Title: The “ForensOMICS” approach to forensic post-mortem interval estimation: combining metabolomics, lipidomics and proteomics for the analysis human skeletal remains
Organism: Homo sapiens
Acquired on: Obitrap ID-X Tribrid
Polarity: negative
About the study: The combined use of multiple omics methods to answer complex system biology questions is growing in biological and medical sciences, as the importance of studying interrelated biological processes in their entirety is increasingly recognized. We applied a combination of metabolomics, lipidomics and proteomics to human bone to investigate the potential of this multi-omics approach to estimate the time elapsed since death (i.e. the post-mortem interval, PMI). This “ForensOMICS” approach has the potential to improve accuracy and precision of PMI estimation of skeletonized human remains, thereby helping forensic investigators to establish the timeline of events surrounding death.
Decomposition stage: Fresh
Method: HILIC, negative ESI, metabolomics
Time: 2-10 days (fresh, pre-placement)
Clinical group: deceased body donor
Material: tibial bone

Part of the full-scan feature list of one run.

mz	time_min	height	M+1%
421.297	7.12	1.5e5	-
546.463	7.12	1.5e5	44
788.541	7.12	1.4e5	49
1009.746	7.12	1.3e5	-
999.721	7.12	1.3e5	55
949.691	7.12	1.3e5	68
1025.738	7.12	1.3e5	-
953.674	7.12	1.2e5	50
582.878	7.12	1.2e5	-
925.651	7.12	1.2e5	64
969.697	7.12	1.1e5	72
440.887	7.12	1.0e5	-
997.706	7.12	1.0e5	83
681.505	7.12	1.0e5	61
445.219	7.12	1.0e5	-
573.482	7.12	9.8e4	33
851.621	7.12	8.1e4	-
973.695	7.12	8.0e4	86
1021.712	7.12	7.7e4	81
959.673	7.12	7.7e4	53
957.699	7.12	7.6e4	56
527.287	7.12	7.5e4	-
873.604	7.12	7.4e4	-
967.686	7.12	7.1e4	-
477.268	7.12	7.1e4	-
849.642	7.12	6.8e4	61
947.678	7.12	6.7e4	66
977.683	7.12	6.3e4	-
803.600	7.12	6.0e4	38
404.289	7.12	6.0e4	-
1013.703	7.12	5.9e4	-
1029.727	7.12	5.7e4	-
561.302	7.12	5.6e4	-
893.668	7.12	5.2e4	60
578.866	7.12	5.0e4	-
931.685	7.12	4.9e4	80
911.673	7.12	4.8e4	-
796.595	7.12	4.8e4	-
646.854	7.12	4.3e4	-
905.621	7.12	4.2e4	-
556.878	7.12	4.2e4	-
901.635	7.12	4.2e4	-
451.268	7.12	4.1e4	-
1057.752	7.12	4.0e4	89
1015.706	7.12	4.0e4	-
384.873	7.12	4.0e4	-
585.482	7.12	4.0e4	-
867.652	7.12	3.6e4	-
956.696	7.12	3.6e4	-
1047.723	7.12	3.5e4	-
624.866	7.12	3.4e4	-
532.864	7.12	3.3e4	-
718.363	7.12	3.2e4	-
379.352	7.12	3.1e4	-
815.573	7.12	3.1e4	-
929.670	7.12	3.0e4	-
1009.694	7.12	3.0e4	-
745.559	7.12	2.9e4	-
1023.727	7.13	1.5e5	71
699.539	7.13	1.4e5	48
707.544	7.13	1.2e5	50
993.754	7.13	8.3e4	57
508.874	7.13	8.2e4	-
380.271	7.13	8.2e4	-
1003.703	7.13	6.9e4	-
531.348	7.13	6.8e4	-
909.661	7.13	6.8e4	74
705.528	7.13	6.6e4	57
825.605	7.13	5.9e4	53
520.848	7.13	5.2e4	-
933.698	7.13	5.0e4	68
761.516	7.13	5.0e4	-
689.510	7.13	4.9e4	-
1031.733	7.13	4.8e4	74
904.614	7.13	4.4e4	-
939.694	7.13	4.3e4	-
409.242	7.13	4.3e4	-
1067.785	7.13	4.0e4	-
1027.750	7.13	3.9e4	-
849.604	7.13	3.5e4	-
908.647	7.13	3.5e4	-
716.528	7.13	3.4e4	-
572.341	7.13	3.3e4	-
829.615	7.13	3.2e4	-
907.684	7.13	3.1e4	-
884.651	7.13	3.1e4	-
724.870	7.13	3.0e4	-
397.087	7.13	3.0e4	-
477.155	7.13	3.0e4	-
995.697	7.14	8.5e4	94
377.242	7.14	6.7e4	-
390.890	7.14	5.4e4	-
852.624	7.14	4.6e4	75
1055.745	7.14	4.6e4	-
458.877	7.14	3.8e4	-
656.823	7.14	3.5e4	-
841.595	7.14	3.5e4	-
588.835	7.14	3.4e4	-
1011.760	7.14	3.0e4	-
861.642	7.15	1.2e5	59
1039.760	7.15	1.1e5	64
1065.777	7.15	1.1e5	82
887.619	7.15	1.1e5	-
626.534	7.15	9.5e4	38
509.350	7.15	8.8e4	-
650.865	7.15	8.3e4	-
993.702	7.15	6.9e4	80
955.692	7.15	6.8e4	-
746.572	7.15	6.3e4	-
616.505	7.15	6.3e4	-
899.622	7.15	6.2e4	52
927.654	7.15	6.0e4	65
1004.702	7.15	5.9e4	-
617.508	7.15	5.6e4	-
1056.750	7.15	5.5e4	-
938.691	7.15	5.0e4	-
868.611	7.15	4.9e4	-
644.848	7.15	4.5e4	-
801.546	7.15	4.2e4	39
1030.729	7.15	4.0e4	-
422.300	7.15	3.7e4	-
797.590	7.15	3.4e4	-
943.682	7.15	3.4e4	-
411.191	7.15	3.3e4	-
1014.704	7.15	3.2e4	-
736.548	7.15	3.1e4	-
684.506	7.15	3.0e4	-
952.668	7.16	1.5e5	-
951.666	7.16	1.3e5	-
534.282	7.16	7.9e4	30
878.597	7.16	5.3e4	-
411.268	7.16	5.2e4	-
396.889	7.16	4.5e4	-
375.255	7.16	3.5e4	-
865.636	7.16	3.3e4	-
790.402	7.16	3.3e4	-
795.592	7.17	8.9e4	-
600.518	7.17	8.8e4	42
431.190	7.17	8.4e4	38
374.905	7.17	6.7e4	-
576.861	7.17	6.5e4	-
438.287	7.17	6.5e4	-
590.489	7.17	5.6e4	-
968.688	7.17	5.4e4	-
504.862	7.17	4.6e4	-
656.882	7.17	4.6e4	-
718.853	7.17	4.3e4	-
1002.731	7.17	4.2e4	-
812.578	7.17	4.2e4	-
625.447	7.17	4.2e4	-
586.324	7.17	4.1e4	-
977.722	7.17	4.1e4	-
523.235	7.17	3.9e4	-
615.492	7.17	3.8e4	-
712.835	7.17	3.3e4	-
755.543	7.17	3.1e4	50
594.853	7.17	3.1e4	-
447.216	7.17	3.1e4	-
471.280	7.17	3.0e4	-
786.561	7.18	6.3e4	53
661.399	7.18	4.4e4	-
494.150	7.18	4.3e4	-
722.512	7.18	4.1e4	-
510.879	7.19	5.7e4	-
913.634	7.20	4.9e4	57
559.305	7.20	4.6e4	-
822.611	7.20	4.3e4	-
640.837	7.20	3.4e4	-
675.387	7.21	8.0e4	-
877.550	7.22	5.5e4	-
683.311	7.22	5.1e4	-
727.387	7.22	4.8e4	-
919.597	7.22	4.3e4	-
637.321	7.22	3.5e4	-
772.374	7.23	1.4e5	62
519.388	7.23	6.5e4	-
730.327	7.23	6.4e4	65
649.370	7.23	5.9e4	-
781.616	7.23	3.6e4	55
607.504	7.24	1.1e5	-
831.559	7.24	4.9e4	37
1029.681	7.24	4.6e4	-
905.658	7.24	3.7e4	-
889.630	7.24	3.2e4	-
797.398	7.25	3.5e4	-
662.501	7.25	3.1e4	65
680.475	7.25	3.1e4	-
861.604	7.26	4.7e4	-
862.607	7.27	5.1e4	-
491.400	7.27	5.0e4	-
608.507	7.27	4.9e4	-
878.552	7.27	3.7e4	-
522.486	7.27	3.6e4	-
912.602	7.27	3.3e4	-
525.370	7.27	3.2e4	-
1030.683	7.27	3.0e4	-
840.470	7.27	3.0e4	-
605.334	7.28	4.7e4	-
808.634	7.29	1.0e5	-
695.541	7.29	6.9e4	-
